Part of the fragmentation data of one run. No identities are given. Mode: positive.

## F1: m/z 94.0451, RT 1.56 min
MZ I
80.0348 484
83.0375 999
84.0441 90
84.9579 143
86.0075 164
89.0747 56
92.0425 754
94.0444 258

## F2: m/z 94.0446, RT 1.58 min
MZ I
78.0053 84
80.0335 477
81.0314 234
82.1142 192
83.0393 999
83.1080 113
91.0728 71
91.9877 54
92.0424 268

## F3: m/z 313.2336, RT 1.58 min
MZ I
137.0344 85
143.1085 92
172.0824 98
181.1040 94
183.0933 91
199.0635 86
227.0759 97
259.1096 104
280.1954 86
313.2325 999

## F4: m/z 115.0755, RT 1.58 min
MZ I
86.0148 255
91.9534 235
97.9898 211
112.0313 323
115.0771 999

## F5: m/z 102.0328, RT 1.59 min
MZ I
78.8893 66
79.0176 551
87.9636 73
88.0227 999
90.0210 64
91.0294 87
93.0088 57
96.9789 61
97.0279 397
100.0323 160

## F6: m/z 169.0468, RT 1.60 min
MZ I
84.0550 283
110.0091 731
123.0829 257
127.0618 301
128.0211 279
141.0521 290
147.9951 287
151.0368 720
159.0724 283
169.0494 999

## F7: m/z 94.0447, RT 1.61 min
MZ I
80.0341 427
81.0333 210
82.0134 139
83.0157 133
83.0385 999
83.9293 121
92.0431 250

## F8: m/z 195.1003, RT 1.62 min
MZ I
91.0595 471
110.0089 999
128.0182 660
146.0376 471
147.0484 478
153.1250 471
163.0932 490
164.0585 446
164.0951 584
187.0677 729

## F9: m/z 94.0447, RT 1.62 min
MZ I
80.0332 505
80.0981 41
82.9377 41
83.0120 173
83.0379 999
92.0430 520
94.0431 309

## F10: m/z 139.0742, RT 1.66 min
MZ I
88.0214 636
97.9903 969
102.9684 598
109.0402 999
111.0436 726
111.0800 689
124.0565 825
125.0394 636
137.0809 674
139.0781 795

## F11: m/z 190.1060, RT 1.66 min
MZ I
107.0913 357
130.0870 574
143.9954 353
145.0416 348
153.0236 800
161.0356 380
165.9825 353
171.1044 357
173.0833 642
190.1054 999

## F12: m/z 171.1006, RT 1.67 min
MZ I
107.0837 585
111.0444 618
113.0583 640
117.0374 486
125.0962 591
134.0325 486
138.0626 706
147.0659 536
163.0475 519
171.0972 999

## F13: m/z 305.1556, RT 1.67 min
MZ I
169.0464 536
177.0997 343
183.0569 352
195.0614 343
207.0807 343
239.0606 405
243.0765 352
245.0699 690
263.0253 362
305.1550 999

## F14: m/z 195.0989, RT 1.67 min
MZ I
122.0365 737
137.0926 999
149.0490 767
150.0726 747
154.0292 737
155.0694 727
159.1029 737
171.0850 706
174.0728 908
195.0974 797

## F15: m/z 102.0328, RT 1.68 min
MZ I
79.0171 748
79.0412 108
83.0337 102
83.0844 100
84.0130 110
84.9596 241
88.0228 999
92.0430 156
97.0284 259
100.0321 140

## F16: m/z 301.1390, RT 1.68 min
MZ I
95.0833 330
137.0593 395
185.1069 308
191.0926 617
242.1320 365
257.0750 334
273.0663 469
282.1336 317
283.1706 413
301.1433 999

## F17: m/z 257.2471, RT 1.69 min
MZ I
85.0568 333
95.0833 436
125.0884 341
129.0437 329
133.0849 353
135.0841 333
171.0305 516
187.0434 428
239.1467 333
257.2434 999

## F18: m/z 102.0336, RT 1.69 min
MZ I
79.0170 999
79.9452 42
84.9618 90
88.0231 627
91.0254 82
97.0291 226
100.0325 96

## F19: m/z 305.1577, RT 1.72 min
MZ I
143.1095 132
165.0690 111
167.1026 113
169.0499 127
190.1202 113
211.0449 132
227.0550 149
238.0781 154
263.0750 164
305.1570 999

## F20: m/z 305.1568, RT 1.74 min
MZ I
95.0019 223
125.0951 341
139.0808 226
143.1085 311
220.0679 292
228.0807 231
230.1028 220
245.0708 317
293.1747 215
305.1528 999

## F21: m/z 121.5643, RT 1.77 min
MZ I
79.0200 642
82.0116 562
84.9603 981
86.9967 589
88.0235 544
97.0259 642
101.0280 705
102.0257 571
111.0423 660
118.0451 999

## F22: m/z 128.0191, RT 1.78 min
MZ I
85.9631 154
100.0329 141
101.0640 272
110.0086 480
111.0101 180
111.0381 180
116.9384 163
118.0449 150
119.0592 177
128.0174 999

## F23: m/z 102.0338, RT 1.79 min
MZ I
79.0173 681
82.0187 70
84.9450 85
84.9604 237
88.0225 999
89.0240 82
90.9912 81
91.0235 74
97.0269 331
100.0310 164

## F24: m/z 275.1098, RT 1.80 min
MZ I
201.0938 230
229.0454 346
234.1616 220
238.1178 223
250.9408 226
255.1184 230
256.0783 223
258.2494 242
267.1166 246
275.1074 999

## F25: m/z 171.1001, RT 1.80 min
MZ I
99.0416 985
112.0039 794
125.9879 716
143.1379 652
148.0363 999
152.0414 921
153.0323 567
153.0914 900
163.0933 971
171.1014 914

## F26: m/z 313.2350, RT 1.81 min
MZ I
99.1168 166
225.0522 192
226.1302 178
278.0994 175
281.1526 159
289.0526 154
293.0622 180
295.1352 192
297.1504 293
313.2322 999

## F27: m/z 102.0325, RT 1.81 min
MZ I
79.0176 956
80.0163 107
82.0187 105
87.8760 94
88.0223 999
91.0425 80
95.0309 92
97.0272 319
100.0353 84
102.0337 100

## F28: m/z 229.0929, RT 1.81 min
MZ I
97.9918 335
99.0831 405
114.0902 355
175.0762 340
179.0789 400
184.1183 350
196.1068 649
206.0778 375
220.0489 440
229.0925 999

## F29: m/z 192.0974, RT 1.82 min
MZ I
149.1315 303
158.0774 299
161.1037 303
167.0460 363
169.0446 324
172.9938 307
173.0618 371
178.0322 363
180.0860 393
192.1000 999

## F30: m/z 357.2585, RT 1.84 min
MZ I
164.0698 195
183.0989 284
192.1018 245
233.0951 180
272.0818 215
280.1622 250
304.1412 176
313.0679 178
355.2852 297
357.2616 999

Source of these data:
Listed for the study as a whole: Homo sapiens, environmental samples
Mass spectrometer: maXis
Preparation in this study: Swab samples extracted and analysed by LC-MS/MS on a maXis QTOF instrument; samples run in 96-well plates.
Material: house wall surface
Title: Amazon skin and environmental samples
MassIVE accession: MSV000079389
